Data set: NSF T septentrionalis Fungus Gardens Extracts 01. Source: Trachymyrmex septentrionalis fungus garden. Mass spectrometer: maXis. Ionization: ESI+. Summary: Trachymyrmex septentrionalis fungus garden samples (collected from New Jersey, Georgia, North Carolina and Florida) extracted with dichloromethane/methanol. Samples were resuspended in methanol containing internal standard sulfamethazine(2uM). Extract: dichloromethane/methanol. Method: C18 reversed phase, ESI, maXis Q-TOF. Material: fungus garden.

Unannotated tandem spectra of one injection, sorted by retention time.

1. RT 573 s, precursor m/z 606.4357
(192.069 3.0%) (203.099 4.1%) (216.075 3.3%) (258.147 6.1%) (263.143 5.1%) (276.158 20.7%) (277.165 11.3%) (304.153 16.5%) (305.158 7.6%) (322.164 100.0%) (322.245 4.0%) (323.169 14.0%) (327.291 3.8%) (366.262 3.2%) (392.249 3.3%) (423.268 3.3%) (430.324 16.8%) (434.291 8.9%) (435.293 7.1%) (464.313 6.6%) (465.307 6.0%) (546.410 4.2%) (547.411 5.5%) (589.454 8.1%) (603.400 3.3%) (604.415 4.0%) (604.480 3.1%) (606.441 12.1%)

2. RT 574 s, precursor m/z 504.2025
(184.079 3.3%) (191.142 6.4%) (210.104 3.5%) (249.187 4.7%) (251.046 100.0%) (252.046 5.6%) (253.056 4.4%) (281.153 3.4%) (286.072 3.1%) (289.248 3.1%) (295.271 4.1%) (298.036 3.1%) (299.031 4.1%) (300.050 3.4%) (331.950 3.4%) (337.328 3.4%) (356.123 4.4%) (356.180 3.1%) (365.217 3.5%) (375.205 3.8%) (377.188 10.9%) (378.197 3.0%) (394.309 4.1%) (432.287 3.9%) (471.218 3.6%) (487.416 3.3%) (488.377 4.3%) (501.390 5.1%) (502.512 3.5%) (504.199 20.2%)

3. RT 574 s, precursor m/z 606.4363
(174.094 6.5%) (187.145 4.0%) (189.134 6.0%) (192.067 4.0%) (216.063 4.2%) (235.129 9.0%) (237.085 5.2%) (247.102 4.4%) (247.210 4.6%) (262.145 8.4%) (269.131 4.0%) (276.157 33.7%) (295.206 7.0%) (304.156 20.9%) (322.164 100.0%) (323.170 20.5%) (382.182 4.2%) (383.213 5.3%) (387.229 4.3%) (388.282 9.2%) (403.313 4.3%) (430.318 10.6%) (431.328 5.4%) (434.287 21.3%) (435.293 7.3%) (441.239 4.3%) (464.332 6.2%) (465.322 4.2%) (532.210 4.2%) (546.409 13.0%) (547.298 7.6%) (547.422 5.6%) (589.466 14.7%) (590.458 7.7%) (603.435 5.5%) (606.430 13.1%)

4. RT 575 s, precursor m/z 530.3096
(147.126 2.5%) (173.137 4.6%) (191.142 5.9%) (198.149 2.1%) (224.146 2.3%) (225.122 2.5%) (237.210 2.6%) (247.205 36.0%) (248.211 13.3%) (249.215 2.7%) (268.077 9.5%) (269.081 5.1%) (273.036 2.4%) (299.265 6.3%) (306.210 5.0%) (310.190 2.3%) (324.141 5.2%) (324.243 2.2%) (325.141 4.4%) (345.118 2.8%) (362.342 5.0%) (363.340 2.6%) (364.266 4.5%) (366.280 4.6%) (391.402 2.8%) (466.029 3.0%) (474.244 70.8%) (475.248 23.9%) (476.240 5.9%) (530.306 100.0%)

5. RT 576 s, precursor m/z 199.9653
(165.983 53.0%) (166.984 100.0%) (167.973 11.1%) (168.980 17.6%) (181.082 10.4%) (182.111 13.0%) (185.087 5.6%) (198.180 12.0%) (199.964 58.1%)

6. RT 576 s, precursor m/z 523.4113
(184.167 3.9%) (190.121 10.5%) (191.110 4.0%) (192.107 4.7%) (195.084 3.8%) (209.135 4.1%) (225.107 4.4%) (233.154 4.2%) (235.975 4.1%) (250.143 44.5%) (250.996 3.9%) (251.045 35.1%) (251.146 12.2%) (252.052 12.2%) (268.063 4.0%) (278.144 10.4%) (284.130 4.3%) (309.117 6.8%) (341.300 4.2%) (352.110 4.9%) (359.323 4.6%) (374.348 5.0%) (377.185 8.2%) (395.210 8.2%) (398.093 4.1%) (408.264 4.6%) (409.260 5.6%) (439.155 6.0%) (466.162 4.0%) (490.239 4.0%) (505.398 17.4%) (506.397 8.4%) (520.390 15.5%) (521.311 7.2%) (521.404 8.9%) (523.407 100.0%)

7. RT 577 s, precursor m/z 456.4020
(173.127 7.8%) (174.148 10.4%) (175.014 45.8%) (176.025 10.0%) (177.166 6.5%) (185.129 16.8%) (186.132 7.2%) (187.146 17.5%) (191.175 7.2%) (197.061 6.6%) (198.159 8.0%) (205.212 10.6%) (227.181 11.4%) (237.125 7.4%) (239.229 6.6%) (249.264 10.9%) (255.078 6.6%) (281.238 6.4%) (283.264 100.0%) (284.273 19.9%) (285.060 6.9%) (285.265 8.0%) (287.202 10.6%) (289.216 6.7%) (290.275 6.7%) (312.131 10.5%) (313.184 6.6%) (356.306 6.7%) (362.341 6.8%) (395.279 8.5%) (398.275 6.8%) (420.178 9.1%) (421.347 12.3%) (433.240 7.8%) (441.292 8.6%) (453.311 7.7%)

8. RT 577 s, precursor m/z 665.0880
(167.993 6.0%) (183.118 3.6%) (191.143 3.7%) (199.077 3.3%) (270.138 6.1%) (279.153 3.4%) (281.241 3.3%) (300.124 3.2%) (301.177 3.3%) (308.145 7.6%) (311.296 3.7%) (359.027 9.7%) (360.055 11.1%) (361.058 3.3%) (362.054 3.7%) (362.345 4.7%) (394.036 24.6%) (396.033 3.7%) (415.043 3.8%) (434.155 10.9%) (435.162 5.2%) (464.113 17.2%) (465.120 5.4%) (466.124 18.7%) (467.131 4.2%) (498.101 100.0%) (499.105 28.9%) (499.468 3.4%) (500.097 23.8%) (501.102 4.3%) (544.347 3.2%) (561.252 3.2%) (661.449 14.1%) (661.943 10.2%) (662.953 4.0%) (663.444 8.0%)

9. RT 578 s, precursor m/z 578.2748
(189.122 9.8%) (190.138 3.1%) (207.138 88.7%) (208.141 13.0%) (259.240 5.4%) (281.154 4.7%) (299.169 18.4%) (300.057 3.8%) (300.164 7.4%) (316.084 12.7%) (356.115 58.7%) (356.235 3.2%) (357.119 9.3%) (379.203 4.8%) (410.176 3.5%) (411.176 3.6%) (466.151 19.6%) (467.144 4.9%) (468.159 3.4%) (521.948 3.1%) (522.211 100.0%) (523.217 35.2%) (524.219 14.4%) (545.398 4.1%) (575.377 3.6%)

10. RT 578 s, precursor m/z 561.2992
(189.127 11.3%) (189.164 26.4%) (196.163 5.9%) (197.138 24.8%) (203.178 5.1%) (219.174 5.5%) (221.136 5.6%) (233.157 8.1%) (243.211 5.6%) (247.205 63.2%) (248.214 6.0%) (251.049 19.1%) (259.241 7.7%) (261.219 6.8%) (267.166 6.0%) (277.196 6.6%) (279.243 6.3%) (282.283 15.9%) (295.206 100.0%) (296.208 16.7%) (302.230 5.4%) (312.241 7.3%) (313.237 7.6%) (339.222 5.1%) (356.114 25.7%) (357.128 5.3%) (360.329 24.5%) (361.332 5.9%) (377.185 12.8%) (394.314 66.6%) (395.317 26.4%) (506.212 8.1%) (558.451 6.5%) (559.352 6.0%) (559.456 11.2%) (561.293 5.7%)

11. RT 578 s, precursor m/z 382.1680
(165.981 4.6%) (166.985 5.5%) (199.966 100.0%) (200.967 13.1%) (201.959 13.7%) (298.308 3.8%)

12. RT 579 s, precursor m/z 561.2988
(169.989 9.4%) (175.154 9.4%) (194.152 6.2%) (197.138 12.0%) (243.208 6.3%) (247.201 28.7%) (251.046 36.5%) (252.132 9.7%) (257.231 9.8%) (259.107 6.8%) (261.184 7.9%) (275.120 8.7%) (279.174 6.6%) (282.279 28.8%) (295.208 100.0%) (296.210 12.2%) (303.152 6.4%) (310.312 14.1%) (312.234 5.7%) (313.246 5.8%) (314.235 9.4%) (315.103 6.8%) (327.328 6.2%) (329.251 6.0%) (356.114 7.3%) (360.322 19.1%) (368.115 6.0%) (377.193 15.1%) (385.159 5.7%) (385.224 6.0%) (394.312 58.9%) (395.317 28.7%) (432.079 6.2%) (503.339 5.7%) (521.316 7.4%) (529.383 5.9%)

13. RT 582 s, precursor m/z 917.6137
(415.174 100.0%) (416.178 25.8%) (417.175 5.6%) (471.237 78.6%) (472.247 16.3%) (473.238 5.8%) (527.297 75.4%) (528.301 27.7%) (529.307 3.5%) (552.330 3.3%) (563.229 26.1%) (564.228 10.0%) (581.239 37.8%) (582.243 11.9%) (583.358 10.2%) (619.293 11.4%) (620.296 4.4%) (637.301 7.8%) (640.425 3.5%) (675.354 18.4%) (676.357 5.6%) (677.357 4.5%) (731.411 17.9%) (732.413 8.7%)

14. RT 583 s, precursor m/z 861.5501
(264.030 10.7%) (283.015 18.7%) (284.028 8.3%) (314.171 9.2%) (366.370 20.2%) (369.186 9.7%) (393.241 8.7%) (415.174 95.1%) (416.177 19.6%) (417.174 11.4%) (433.277 10.2%) (471.239 100.0%) (472.242 38.6%) (473.235 9.9%) (497.354 8.3%) (500.164 9.7%) (501.506 8.6%) (527.304 86.9%) (528.299 38.9%) (563.226 19.8%) (564.234 27.3%) (581.250 8.6%) (584.366 16.8%) (619.280 23.8%) (620.288 8.6%) (620.322 8.5%) (675.345 24.2%) (731.418 13.9%) (732.421 12.7%) (745.487 16.7%) (801.526 8.9%) (804.536 12.4%) (857.507 18.5%) (858.572 9.0%) (859.544 17.6%) (861.548 40.3%)

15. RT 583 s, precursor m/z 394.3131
(168.994 3.5%) (177.160 3.5%) (180.171 4.8%) (182.166 3.8%) (187.158 4.4%) (193.191 3.5%) (198.182 4.7%) (206.202 3.2%) (212.143 4.3%) (212.199 6.5%) (224.195 4.9%) (233.227 4.2%) (234.223 3.3%) (254.247 5.9%) (255.248 3.1%) (273.258 4.1%) (275.268 11.4%) (276.276 5.1%) (276.872 3.6%) (280.266 4.1%) (293.275 7.4%) (294.289 3.5%) (310.311 16.1%) (311.227 3.8%) (311.308 16.5%) (351.342 3.5%) (392.387 100.0%)

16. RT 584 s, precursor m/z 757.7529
(184.074 6.6%) (284.295 13.4%) (366.372 100.0%) (367.376 22.5%) (368.380 4.2%) (392.387 97.6%) (393.391 30.7%) (394.393 5.2%) (575.501 7.4%)

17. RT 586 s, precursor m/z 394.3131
(168.991 3.0%) (191.180 4.0%) (199.966 3.1%) (217.159 4.6%) (223.205 5.0%) (226.124 3.1%) (226.217 5.8%) (240.229 3.7%) (268.302 3.3%) (269.307 4.0%) (275.276 13.3%) (292.302 3.1%) (293.279 6.9%) (294.286 3.8%) (310.311 28.1%) (311.310 13.1%) (336.311 3.1%) (392.387 100.0%)

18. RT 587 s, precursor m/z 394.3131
(168.003 3.5%) (181.161 3.4%) (184.209 3.0%) (210.186 4.4%) (212.202 6.9%) (233.225 5.4%) (237.221 3.5%) (249.171 4.8%) (266.240 4.1%) (268.253 3.4%) (275.279 7.8%) (293.282 5.3%) (310.309 18.2%) (311.312 11.0%) (392.207 7.3%) (392.388 100.0%)

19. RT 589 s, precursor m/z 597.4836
(173.101 5.0%) (173.137 4.7%) (190.119 13.6%) (190.145 8.0%) (191.137 6.7%) (191.182 5.1%) (192.138 32.3%) (193.144 18.2%) (204.103 5.2%) (208.136 12.4%) (216.111 9.0%) (218.130 6.1%) (225.137 5.1%) (234.111 5.9%) (236.123 7.2%) (237.123 6.2%) (251.040 4.6%) (262.104 15.4%) (264.123 100.0%) (265.124 19.4%) (266.129 10.4%) (268.090 4.8%) (282.129 11.2%) (292.923 6.7%) (376.278 4.8%) (377.320 5.3%) (387.210 39.2%) (389.272 5.0%) (391.204 5.3%) (401.215 5.8%) (427.215 7.5%) (488.308 8.8%) (541.296 6.1%) (594.444 5.3%) (595.416 5.2%) (595.449 8.0%)

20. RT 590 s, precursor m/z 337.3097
(224.133 4.1%) (256.262 100.0%) (257.265 16.5%)

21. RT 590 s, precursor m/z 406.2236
(167.996 100.0%) (168.993 6.3%) (169.985 4.6%) (184.008 8.4%) (184.172 19.7%) (189.160 5.1%) (236.983 13.3%) (253.238 13.0%) (284.289 23.2%) (291.117 12.3%) (295.199 7.5%) (297.056 8.6%) (310.188 8.6%) (324.325 13.0%) (326.342 8.8%) (352.238 9.8%) (366.336 8.9%) (366.372 25.3%) (370.154 6.0%) (388.217 8.4%) (389.223 6.7%) (391.285 10.0%) (403.194 19.3%) (404.202 9.5%) (404.297 37.9%) (404.386 11.6%) (406.222 77.0%)

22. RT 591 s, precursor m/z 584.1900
(173.135 3.6%) (184.094 4.5%) (185.103 7.5%) (192.193 3.1%) (209.134 3.1%) (224.129 3.8%) (245.111 23.3%) (246.115 9.5%) (247.116 3.1%) (251.221 5.2%) (282.187 21.3%) (282.275 7.1%) (283.139 3.0%) (283.193 6.8%) (284.196 3.6%) (308.290 3.0%) (335.124 41.7%) (336.128 4.8%) (337.119 7.8%) (394.279 3.5%) (411.275 3.0%) (417.202 100.0%) (418.206 48.5%) (419.202 16.0%) (419.255 3.9%) (420.214 3.7%) (471.326 4.2%) (472.177 3.7%) (566.460 24.3%) (567.460 18.2%) (581.392 4.4%) (582.389 5.1%)

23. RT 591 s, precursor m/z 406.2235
(167.994 20.1%) (168.022 3.9%) (174.997 8.5%) (175.156 10.5%) (188.111 3.9%) (201.965 7.8%) (207.213 5.5%) (210.003 6.2%) (239.107 7.1%) (249.116 5.6%) (261.262 5.6%) (289.295 5.0%) (305.189 3.8%) (305.259 4.2%) (305.286 5.1%) (321.328 4.3%) (322.212 53.2%) (323.221 10.0%) (324.331 5.5%) (326.345 13.1%) (331.199 5.3%) (333.259 5.2%) (357.346 3.4%) (368.395 4.3%) (388.260 3.8%) (404.212 5.1%) (404.294 100.0%) (404.379 3.4%)

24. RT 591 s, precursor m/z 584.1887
(185.099 10.6%) (187.099 4.4%) (191.077 3.5%) (215.178 3.2%) (222.226 4.7%) (225.141 3.4%) (226.142 6.1%) (231.101 3.6%) (245.115 16.9%) (246.121 7.3%) (248.107 3.2%) (250.211 3.4%) (281.299 3.3%) (282.190 11.8%) (282.276 4.9%) (283.189 5.2%) (300.304 5.2%) (308.302 7.2%) (335.126 48.0%) (336.128 6.5%) (417.205 100.0%) (418.205 31.6%) (419.153 4.2%) (419.197 5.2%) (485.357 3.2%) (497.339 5.8%) (502.275 7.0%) (503.276 4.0%) (525.214 3.5%) (538.391 3.6%) (566.460 22.4%) (567.454 12.5%) (581.802 3.2%) (582.327 3.9%) (582.380 4.8%) (582.425 4.0%)

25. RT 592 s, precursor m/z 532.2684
(167.988 8.9%) (197.094 31.9%) (197.120 13.2%) (225.125 10.2%) (227.110 7.7%) (231.174 11.0%) (239.142 50.3%) (239.167 10.4%) (240.146 10.1%) (251.047 27.6%) (251.221 8.2%) (253.150 10.4%) (260.020 12.0%) (261.025 7.9%) (277.029 7.7%) (291.240 10.1%) (295.206 8.7%) (316.081 74.9%) (317.091 10.4%) (342.089 8.2%) (342.226 8.0%) (363.170 37.9%) (363.277 7.9%) (364.166 10.7%) (365.269 9.1%) (372.152 10.6%) (377.184 10.8%) (391.201 10.8%) (420.246 8.3%) (420.282 10.3%) (458.203 8.3%) (476.206 100.0%) (477.208 26.0%) (530.341 72.4%) (530.493 9.5%) (532.271 76.7%)

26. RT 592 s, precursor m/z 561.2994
(173.130 32.3%) (185.124 19.3%) (187.151 28.4%) (220.165 17.0%) (225.102 15.3%) (229.212 16.8%) (237.173 16.6%) (238.221 25.4%) (251.048 61.8%) (259.132 16.2%) (265.063 13.9%) (273.220 14.9%) (276.226 22.3%) (282.094 15.1%) (295.208 22.1%) (299.174 19.1%) (299.260 26.5%) (301.189 19.1%) (308.298 14.5%) (310.310 36.1%) (315.110 15.3%) (325.141 18.1%) (360.326 46.8%) (362.304 15.5%) (377.184 32.6%) (378.236 24.8%) (433.263 69.3%) (434.261 43.9%) (436.273 22.9%) (448.140 20.6%) (484.455 20.8%) (503.327 39.5%) (504.205 21.2%) (542.633 15.6%) (559.411 100.0%) (559.475 27.9%)

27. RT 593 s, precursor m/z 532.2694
(175.058 17.7%) (209.162 14.8%) (217.161 16.3%) (221.151 20.6%) (239.140 99.4%) (241.158 19.4%) (251.045 46.2%) (273.171 16.9%) (283.255 20.0%) (291.232 20.8%) (292.249 15.9%) (307.111 39.2%) (310.320 15.1%) (316.080 77.7%) (322.314 20.0%) (333.117 20.8%) (345.219 27.2%) (347.338 23.3%) (361.284 21.9%) (363.168 40.8%) (363.234 30.1%) (364.238 15.5%) (365.283 22.3%) (377.180 20.6%) (378.198 18.6%) (391.202 18.8%) (398.166 15.3%) (475.292 17.7%) (476.208 100.0%) (477.217 15.3%) (515.375 15.3%) (515.451 22.1%) (529.284 21.2%) (530.351 91.7%) (530.419 20.0%) (532.266 56.7%)

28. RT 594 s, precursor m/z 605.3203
(170.970 100.0%) (172.968 14.7%) (176.150 8.2%) (178.088 13.8%) (181.044 98.9%) (187.076 8.7%) (187.109 7.2%) (194.930 9.9%) (213.019 66.8%) (215.010 13.4%) (257.062 7.9%) (260.131 14.6%) (273.048 8.8%) (279.176 9.4%) (287.234 9.3%) (297.284 10.5%) (327.229 9.0%) (327.291 6.6%) (334.306 6.7%) (343.273 6.8%) (344.302 8.5%) (357.113 6.6%) (363.269 7.0%) (404.212 8.3%) (409.089 7.4%) (438.184 7.8%) (481.254 9.6%) (491.329 9.3%) (539.229 7.2%) (552.335 7.0%) (602.397 7.9%) (602.442 10.1%) (602.485 8.1%) (603.448 25.4%) (603.533 16.9%) (603.564 16.6%)

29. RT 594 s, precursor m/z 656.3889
(184.084 4.1%) (198.098 38.1%) (199.095 6.1%) (207.028 4.0%) (258.008 4.0%) (273.177 5.6%) (279.121 4.7%) (307.153 4.5%) (310.213 4.5%) (313.067 22.7%) (314.069 5.6%) (361.139 5.5%) (388.104 4.2%) (412.184 5.8%) (425.280 4.1%) (441.180 4.1%) (445.156 15.2%) (445.185 11.2%) (446.176 5.4%) (450.218 6.5%) (476.331 4.3%) (484.368 4.6%) (485.359 4.7%) (488.293 4.4%) (501.225 8.0%) (502.218 4.5%) (533.385 4.1%) (541.965 4.2%) (557.285 100.0%) (558.289 24.3%) (559.287 12.0%) (560.283 7.5%) (561.400 4.8%) (601.300 4.2%) (654.476 37.1%) (656.391 7.0%)

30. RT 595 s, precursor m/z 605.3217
(167.991 8.4%) (170.970 34.6%) (171.006 4.2%) (171.026 5.2%) (181.045 100.0%) (181.089 4.1%) (182.047 12.9%) (194.928 19.1%) (195.941 4.4%) (204.139 4.7%) (206.095 4.8%) (213.015 27.0%) (214.019 10.0%) (214.175 4.5%) (215.012 4.6%) (217.155 4.1%) (245.152 7.7%) (255.064 6.9%) (260.138 7.4%) (271.232 4.8%) (276.131 4.5%) (290.267 4.5%) (298.122 4.8%) (307.256 4.5%) (311.253 4.0%) (355.122 4.6%) (366.109 5.0%) (404.214 4.1%) (478.350 6.0%) (517.318 3.9%) (567.517 5.0%) (568.455 4.5%) (602.466 4.7%) (603.426 6.8%) (603.464 12.4%) (603.550 8.0%)

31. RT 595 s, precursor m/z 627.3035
(163.081 6.5%) (194.097 6.1%) (194.985 28.0%) (205.060 62.9%) (212.974 5.8%) (216.911 80.9%) (218.901 8.4%) (223.073 6.7%) (258.936 8.2%) (261.237 6.0%) (267.025 9.6%) (272.916 7.3%) (279.079 50.7%) (281.083 9.1%) (289.154 46.0%) (301.001 22.6%) (301.060 6.8%) (303.000 6.9%) (307.162 7.6%) (313.220 6.1%) (346.242 5.8%) (355.066 10.3%) (358.068 6.3%) (363.171 100.0%) (363.313 6.1%) (364.174 34.1%) (368.351 9.1%) (369.319 9.6%) (385.090 8.3%) (398.175 5.8%) (426.188 8.5%) (485.261 6.3%) (543.277 7.1%) (544.319 5.9%) (624.427 7.3%) (625.414 20.1%)

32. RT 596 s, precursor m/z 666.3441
(189.127 3.2%) (337.216 6.1%) (351.268 100.0%) (352.271 19.2%) (353.276 4.5%) (356.113 10.9%) (357.119 5.0%) (499.355 9.0%) (500.360 4.1%) (610.284 5.3%) (611.278 3.6%) (666.343 34.9%)

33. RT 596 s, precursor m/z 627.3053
(178.167 18.6%) (179.050 14.8%) (195.117 14.0%) (199.952 11.2%) (205.061 79.3%) (211.055 14.4%) (216.910 94.8%) (217.119 12.1%) (229.073 14.3%) (247.202 9.8%) (257.941 9.9%) (275.148 12.4%) (279.077 74.3%) (285.261 10.0%) (286.035 10.5%) (289.153 51.0%) (291.122 13.3%) (299.072 11.0%) (301.003 43.4%) (302.012 9.9%) (307.156 12.0%) (308.160 14.5%) (309.164 10.8%) (334.099 9.9%) (341.136 11.2%) (353.120 9.9%) (363.173 100.0%) (364.175 11.7%) (393.282 13.3%) (402.102 28.9%) (403.094 22.7%) (437.259 15.0%) (442.416 12.5%) (527.237 14.2%) (565.517 12.2%) (625.474 11.4%)

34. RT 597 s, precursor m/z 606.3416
(167.998 18.0%) (170.970 54.2%) (175.152 14.8%) (181.048 43.2%) (185.131 19.7%) (190.160 9.0%) (204.177 9.5%) (213.023 24.5%) (216.179 10.0%) (221.110 9.8%) (236.026 10.8%) (257.191 9.4%) (258.152 9.9%) (259.240 8.9%) (261.181 12.4%) (264.055 9.0%) (278.047 11.7%) (300.157 9.5%) (329.300 9.8%) (344.113 13.1%) (362.193 22.9%) (379.258 9.4%) (396.151 12.7%) (397.153 28.4%) (398.150 15.1%) (400.146 14.4%) (414.136 8.9%) (433.299 11.7%) (439.215 23.1%) (442.125 13.5%) (443.294 9.1%) (495.266 14.8%) (587.509 10.3%) (602.410 11.8%) (603.405 100.0%) (604.406 32.0%)

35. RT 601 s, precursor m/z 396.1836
(166.987 4.8%) (199.966 100.0%) (200.967 8.2%) (201.963 7.5%) (284.203 4.7%) (316.264 3.7%) (394.344 64.1%)

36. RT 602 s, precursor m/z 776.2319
(223.062 22.8%) (224.067 3.4%) (225.044 15.0%) (227.021 3.9%) (239.097 3.3%) (266.999 5.3%) (281.053 11.1%) (283.051 3.9%) (285.008 17.5%) (286.017 3.6%) (287.006 3.5%) (297.084 3.6%) (298.081 4.4%) (299.061 43.6%) (300.062 9.5%) (301.063 4.9%) (303.018 6.7%) (341.018 11.8%) (342.020 4.6%) (355.070 100.0%) (356.069 35.3%) (357.067 18.8%) (359.029 43.0%) (360.029 9.1%) (361.024 12.1%) (371.103 17.4%) (372.100 6.4%) (373.077 10.8%) (415.034 8.9%) (416.033 4.2%) (429.088 24.2%) (430.086 8.2%) (597.491 3.2%)

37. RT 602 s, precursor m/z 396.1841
(165.977 4.5%) (199.967 100.0%) (200.969 9.0%) (201.961 10.1%) (394.345 33.9%)

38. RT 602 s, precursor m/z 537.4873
(176.039 11.9%) (229.085 9.1%) (235.203 9.0%) (242.119 8.5%) (246.158 8.6%) (254.255 9.5%) (265.062 60.2%) (266.067 36.7%) (267.069 10.1%) (274.077 13.3%) (275.175 8.3%) (282.280 40.4%) (283.282 12.6%) (286.226 13.6%) (287.238 18.8%) (291.097 80.1%) (299.062 9.8%) (315.242 9.0%) (331.163 8.0%) (369.311 38.8%) (370.316 8.3%) (373.177 94.3%) (374.179 15.3%) (377.189 11.8%) (378.198 8.6%) (391.201 100.0%) (392.207 57.8%) (393.221 8.6%) (394.222 10.3%) (436.364 8.6%) (454.280 27.1%) (517.342 52.0%) (518.344 42.4%) (520.365 10.8%) (535.426 11.2%) (537.488 21.5%)

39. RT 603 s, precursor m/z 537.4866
(173.143 4.0%) (186.127 5.0%) (204.147 6.9%) (209.127 3.8%) (211.060 6.6%) (238.987 4.3%) (239.237 4.0%) (251.045 9.4%) (252.052 6.3%) (256.217 8.0%) (257.182 4.2%) (265.062 34.3%) (266.066 14.4%) (267.068 4.3%) (274.087 5.5%) (282.284 13.6%) (283.290 3.9%) (286.232 9.8%) (287.239 14.2%) (291.099 100.0%) (315.198 4.1%) (341.257 3.9%) (358.067 5.0%) (365.289 4.3%) (369.313 18.5%) (370.261 5.1%) (373.179 51.3%) (391.202 37.5%) (392.204 25.2%) (393.165 4.1%) (454.280 16.7%) (455.297 5.3%) (517.345 11.1%) (518.349 21.9%) (534.484 4.8%) (535.400 4.4%)

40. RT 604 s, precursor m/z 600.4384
(173.133 100.0%) (174.134 32.3%) (179.992 9.3%) (185.133 40.2%) (207.129 10.9%) (245.103 9.6%) (246.114 18.4%) (253.193 8.9%) (255.210 43.6%) (259.144 8.8%) (259.170 18.8%) (260.173 9.8%) (264.230 8.0%) (268.220 9.8%) (282.278 11.1%) (286.234 11.8%) (296.203 17.2%) (299.250 10.4%) (301.208 18.9%) (349.137 9.7%) (350.221 8.0%) (350.357 9.1%) (392.211 9.3%) (431.220 69.0%) (432.218 39.9%) (433.205 14.7%) (437.454 8.4%) (455.393 10.2%) (470.252 12.2%) (485.400 8.5%) (520.334 9.2%) (537.969 9.5%) (597.520 8.6%) (598.315 8.0%) (598.380 11.4%) (598.473 9.3%)
